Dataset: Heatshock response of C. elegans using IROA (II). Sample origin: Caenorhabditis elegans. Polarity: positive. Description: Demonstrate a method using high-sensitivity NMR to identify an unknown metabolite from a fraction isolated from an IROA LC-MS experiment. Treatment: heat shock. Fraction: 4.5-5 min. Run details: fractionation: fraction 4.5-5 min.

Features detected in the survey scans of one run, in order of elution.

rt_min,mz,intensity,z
4.87,139.058,4.4e6,1
4.87,323.093,3.5e6,1
4.87,334.130,3.1e6,-
4.87,335.133,3.0e6,-
4.87,333.127,1.7e6,-
4.87,115.075,1.6e6,-
4.87,125.061,1.1e6,-
4.87,332.123,1.0e6,-
4.87,143.072,8.2e5,-
4.87,179.059,7.5e5,-
4.87,153.091,6.5e5,-
4.87,272.169,5.6e5,1
4.87,213.160,5.2e5,-
4.87,331.120,5.1e5,-
4.87,453.277,4.8e5,1
4.87,214.069,4.2e5,-
4.88,229.164,2.2e6,-
4.88,235.184,1.7e6,-
4.88,234.181,1.6e6,-
4.88,117.085,8.3e5,-
4.88,436.220,7.5e5,-
4.88,263.139,5.0e5,-
4.88,230.168,3.9e6,1
4.88,223.144,3.8e6,-
4.88,224.148,2.6e6,-
4.88,228.161,2.6e6,-
4.88,227.158,1.2e6,-
4.88,233.178,8.2e5,-
4.88,225.151,7.9e5,-
4.88,451.270,6.6e5,-
4.88,452.273,6.3e5,-
4.88,392.114,6.3e5,-
4.88,116.079,5.9e5,-
4.88,437.223,5.9e5,1
4.88,393.118,5.7e5,-
4.88,226.154,5.2e5,-
4.88,178.053,5.0e5,-
4.88,450.266,4.6e5,-
4.88,435.214,4.5e5,-
4.89,349.183,1.9e6,1
